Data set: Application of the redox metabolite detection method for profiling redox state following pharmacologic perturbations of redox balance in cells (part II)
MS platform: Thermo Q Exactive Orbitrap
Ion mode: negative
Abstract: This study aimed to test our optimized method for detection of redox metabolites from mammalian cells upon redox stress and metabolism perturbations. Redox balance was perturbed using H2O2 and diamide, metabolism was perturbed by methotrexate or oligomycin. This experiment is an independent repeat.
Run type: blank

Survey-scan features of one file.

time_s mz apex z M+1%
832 173.046 1.6e4 - -
834 183.103 3.0e4 - -
834 300.894 2.4e4 - -
834 198.990 2.1e4 - -
834 258.921 1.6e4 - -
836 347.879 2.3e4 - -
836 316.882 1.8e4 - -
836 297.886 1.8e4 - -
836 386.870 1.6e4 - -
836 322.863 1.5e4 - -
836 242.914 1.4e4 - -
838 221.119 3.5e4 - -
838 113.024 3.0e4 - -
838 198.005 2.2e4 - -
838 74.025 1.9e4 - -
838 500.815 1.7e4 - -
838 159.103 1.6e4 - -
840 114.056 2.2e4 - -
840 290.017 2.1e4 - -
840 173.978 2.1e4 - -
840 112.040 1.8e4 - -
840 114.936 1.7e4 - -
840 166.051 1.6e4 - -
840 368.871 1.6e4 - -
840 364.844 1.6e4 - -
840 299.044 1.5e4 - -
843 129.039 2.2e4 - -
843 158.935 2.2e4 - -
843 164.940 2.1e4 - -
843 134.973 2.1e4 - -
843 336.868 1.9e4 - -
843 280.898 1.8e4 - -
843 227.129 1.8e4 - -
843 223.077 1.7e4 - -
843 194.940 1.6e4 - -
843 464.992 1.6e4 - -
843 249.171 1.6e4 - -
843 281.907 1.5e4 - -
843 119.050 1.5e4 - -
845 434.843 2.6e4 - -
845 225.150 1.5e4 - -
847 187.061 2.2e4 - -
847 168.013 2.0e4 - -
847 211.134 1.8e4 - -
847 121.041 1.8e4 - -
847 100.973 1.6e4 - -
847 330.871 1.6e4 - -
849 306.898 2.7e4 - -
849 96.009 2.2e4 - -
849 116.035 2.2e4 - -
849 213.143 1.9e4 - -
849 163.077 1.7e4 - -
849 306.918 1.7e4 - -
849 288.895 1.5e4 - -
849 197.155 1.4e4 - -
851 300.894 2.2e4 - -
851 265.910 1.6e4 - -
851 192.103 1.4e4 - -
854 224.907 2.0e4 - -
854 117.056 1.8e4 - -
854 207.103 1.6e4 - -
856 272.924 2.7e4 - -
856 140.035 2.2e4 - -
856 88.040 2.2e4 - -
856 114.056 1.9e4 - -
856 316.894 1.8e4 - -
856 156.940 1.8e4 - -
856 208.935 1.6e4 - -
856 170.082 1.6e4 - -
856 340.897 1.5e4 - -
858 234.933 2.2e4 - -
858 304.901 1.9e4 - -
858 83.014 1.9e4 - -
858 170.102 1.7e4 - -
858 236.174 1.7e4 - -
858 167.108 1.6e4 - -
858 114.936 1.5e4 - -
860 173.082 2.6e4 - -
860 355.188 2.3e4 - -
860 235.905 1.8e4 - -
862 190.919 2.7e4 - -
862 264.897 2.0e4 - -
862 166.015 1.8e4 - -
865 126.031 2.2e4 - -
865 74.025 1.9e4 - -
865 255.901 1.8e4 - -
865 289.897 1.8e4 - -
865 168.961 1.8e4 - -
865 187.061 1.7e4 - -
865 174.041 1.5e4 - -
865 235.182 1.5e4 - -
865 113.036 1.5e4 - -
865 330.882 1.4e4 - -
867 93.019 2.2e4 - -
867 141.056 1.5e4 - -
867 242.914 1.5e4 - -
867 299.044 1.5e4 - -
869 132.868 1.5e4 - -
869 159.103 1.5e4 - -
871 134.986 2.7e4 - -
